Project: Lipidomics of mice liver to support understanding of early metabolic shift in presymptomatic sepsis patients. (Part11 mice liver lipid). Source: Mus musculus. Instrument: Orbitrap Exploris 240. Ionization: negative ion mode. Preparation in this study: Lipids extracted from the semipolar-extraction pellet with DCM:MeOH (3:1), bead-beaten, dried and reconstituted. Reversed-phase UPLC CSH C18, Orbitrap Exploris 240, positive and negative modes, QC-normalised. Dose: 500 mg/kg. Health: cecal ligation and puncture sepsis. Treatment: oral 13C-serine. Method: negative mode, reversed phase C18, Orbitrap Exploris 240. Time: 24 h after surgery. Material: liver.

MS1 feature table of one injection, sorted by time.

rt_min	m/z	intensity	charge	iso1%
14.37	203.074	1.9e5	-	-
14.37	647.617	1.9e5	-	-
14.37	791.537	1.7e5	1	67
14.37	731.632	1.3e5	1	58
14.37	830.570	1.1e5	-	-
14.37	780.825	9.2e4	-	-
14.37	227.492	8.9e4	-	-
14.37	530.867	8.8e4	-	-
14.37	598.854	8.5e4	-	-
14.37	463.896	8.0e4	-	-
14.37	662.833	7.4e4	-	-
14.37	384.875	7.2e4	-	-
14.37	566.903	6.9e4	-	-
14.37	322.904	6.6e4	-	-
14.37	313.054	6.4e4	-	-
14.38	773.479	3.0e5	1	53
14.38	514.893	2.8e5	-	-
14.38	644.851	1.6e5	-	-
14.38	726.539	1.3e5	1	66
14.38	327.921	1.3e5	-	-
14.38	744.581	1.0e5	-	-
14.38	1310.188	9.0e4	-	-
14.38	708.827	8.9e4	-	-
14.38	227.496	8.1e4	-	-
14.38	691.537	7.9e4	-	-
14.38	656.814	7.6e4	-	-
14.38	764.549	7.2e4	-	-
14.38	356.923	6.9e4	-	-
14.38	679.368	6.8e4	-	-
14.38	660.825	6.2e4	-	-
14.38	402.885	5.9e4	-	-
14.38	358.860	5.8e4	-	-
14.40	582.880	2.7e5	-	-
14.40	576.863	2.0e5	-	-
14.40	1305.199	1.6e5	1	81
14.40	436.877	1.6e5	-	-
14.40	494.245	1.5e5	-	-
14.40	504.864	1.5e5	-	-
14.40	628.873	1.0e5	-	-
14.40	492.898	9.8e4	-	-
14.40	326.188	8.2e4	-	-
14.40	492.362	7.1e4	-	-
14.40	1424.172	6.2e4	-	-
14.40	531.884	6.0e4	-	-
14.41	780.581	3.4e5	1	76
14.41	856.688	2.5e5	1	83
14.41	846.661	1.0e5	-	-
14.41	395.908	1.0e5	-	-
14.41	924.678	9.9e4	-	-
14.41	254.917	9.2e4	-	-
14.41	294.885	7.2e4	-	-
14.41	786.841	6.3e4	-	-
14.42	736.564	1.1e5	-	-
14.42	1217.134	7.4e4	-	-
14.42	755.493	7.2e4	-	-
14.42	498.848	6.5e4	-	-
14.45	1463.333	2.5e5	1	127
14.45	1476.205	2.2e5	1	76
14.45	1409.325	1.9e5	1	120
14.45	313.078	1.8e5	1	23
14.45	1408.325	1.3e5	-	-
14.45	1474.204	9.6e4	1	131
14.45	224.027	8.0e4	-	-
14.45	1421.342	6.4e4	1	116
14.46	239.060	3.3e5	-	-
14.46	232.915	1.3e5	-	-
14.46	1484.230	7.5e4	1	127
14.46	297.047	6.4e4	-	-
14.46	225.025	6.1e4	-	-
14.53	1363.209	6.5e4	1	63
14.56	762.622	2.3e5	-	-
14.56	707.612	1.9e5	-	-
14.56	763.626	1.8e5	1	59
14.56	708.615	1.4e5	-	-
14.56	808.612	8.8e4	1	79
14.57	686.610	3.0e5	1	47
14.57	1158.167	1.3e5	1	82
14.57	1247.219	1.2e5	1	109
14.57	1219.133	9.6e4	1	84
14.57	1217.135	8.1e4	-	-
14.57	204.974	5.9e4	-	-
14.58	668.620	2.2e5	1	66
14.58	1157.167	1.1e5	-	-
14.58	1234.258	8.2e4	1	77
14.59	1331.306	1.9e5	1	112
14.59	658.591	7.9e4	1	64
14.59	271.007	5.8e4	-	-
14.61	748.402	1.0e5	1	50
14.61	205.840	6.6e4	-	-
14.63	706.636	1.2e5	1	63
14.63	696.607	8.7e4	-	-
14.65	693.597	1.6e5	1	56
14.66	670.591	3.5e5	1	49
14.66	697.610	2.7e5	1	50
14.66	748.607	1.3e5	1	68
14.66	794.598	6.1e4	1	71
14.67	313.079	1.0e5	1	26
14.68	1486.351	2.4e5	1	112
14.68	1459.335	2.1e5	1	121
14.68	239.060	2.0e5	-	-
14.68	1482.343	1.1e5	1	114
14.77	713.575	2.3e5	1	38
14.77	781.561	1.9e5	1	44
14.77	785.536	1.7e5	1	38
14.77	784.403	6.8e4	1	37
14.77	712.578	6.6e4	-	-
14.84	1405.326	1.0e5	-	-
14.85	1406.327	1.5e5	1	100
14.86	1157.167	8.5e4	1	85
14.88	223.028	2.7e5	-	-
14.89	313.078	8.1e4	-	-
14.89	599.871	6.4e4	-	-
14.90	808.612	1.7e5	-	-
14.90	809.615	1.5e5	1	43
14.90	572.852	1.3e5	-	-
15.01	1445.948	6.1e4	1	90
15.07	696.651	7.5e4	1	51
15.07	1479.344	5.7e4	1	120
15.08	223.028	2.5e5	-	-
15.08	313.078	6.3e4	-	-
15.18	1421.949	3.2e5	1	97
15.18	1443.931	1.3e5	1	88
15.19	271.007	6.3e4	-	-
15.20	212.911	1.2e5	-	-
15.20	261.892	7.4e4	-	-
15.21	494.245	1.2e5	-	-
15.21	723.478	1.1e5	2	94
15.21	873.610	7.6e4	1	55
15.21	502.138	7.0e4	1	24
15.21	207.976	6.6e4	-	-
15.25	223.028	1.8e5	-	-
15.28	1473.980	1.6e5	1	83
15.41	1423.965	1.2e5	1	78
15.42	223.028	1.2e5	-	-
15.45	1471.962	2.7e5	1	85
15.48	1475.995	1.2e5	1	105
15.67	1451.996	1.7e5	1	79
15.89	796.739	6.0e4	1	60
15.92	805.623	7.6e4	1	73
16.41	226.966	2.1e5	1	17
16.43	877.662	8.8e4	1	72
16.54	1053.884	6.6e4	1	81
16.62	352.912	7.8e4	-	-
16.68	734.829	6.3e4	-	-
16.87	919.707	1.2e5	1	70
16.88	491.359	2.2e5	1	39
16.88	449.312	6.1e4	-	-
16.90	599.870	7.2e4	-	-
16.94	216.937	6.1e4	-	-
17.04	640.839	9.6e4	-	-
17.29	776.813	6.5e4	-	-
17.67	718.854	1.0e5	-	-
17.79	786.842	7.5e4	-	-
18.09	291.200	7.3e4	-	-
18.13	492.362	6.8e4	-	-
18.23	265.148	5.9e4	-	-
18.42	521.854	5.8e4	-	-
18.81	228.903	1.1e5	-	-
18.90	255.922	1.1e5	-	-
18.99	223.985	6.5e4	-	-
19.03	230.900	8.4e4	-	-
19.04	517.842	6.9e4	-	-
19.12	277.184	8.9e4	-	-
19.15	421.226	1.2e5	-	-
19.21	312.172	6.1e4	-	-
19.24	323.909	1.7e5	-	-
19.29	297.153	1.4e5	-	-
19.34	311.169	2.8e5	-	-
19.35	296.890	1.8e5	-	-
19.38	299.919	1.5e5	-	-
19.38	313.880	7.3e4	-	-
19.40	493.852	8.6e4	-	-
19.41	459.884	1.3e5	-	-
19.43	384.862	5.8e4	-	-
19.45	391.897	1.5e5	-	-
19.45	261.892	9.1e4	-	-
19.50	561.840	6.4e4	-	-
19.52	425.865	7.6e4	-	-
19.58	384.897	5.7e4	-	-
19.65	263.889	6.7e4	-	-
19.73	364.877	1.2e5	-	-
19.73	490.823	5.7e4	-	-
19.75	842.787	6.6e4	-	-
19.79	447.143	5.8e4	-	-
19.80	357.877	8.6e4	-	-
19.81	535.289	6.0e4	-	-
19.87	696.783	6.1e4	-	-
19.88	789.791	5.9e4	-	-
19.88	732.815	5.7e4	-	-
19.90	628.795	6.3e4	-	-
19.92	393.171	1.2e5	-	-
19.98	329.085	9.1e4	-	-
20.00	529.869	7.0e4	-	-
20.02	679.818	6.8e4	-	-
20.06	432.865	1.2e5	-	-
20.08	379.156	9.4e4	-	-
20.10	326.903	1.2e5	-	-
20.10	384.862	6.8e4	-	-
20.13	543.846	6.9e4	-	-
20.16	558.811	6.2e4	-	-
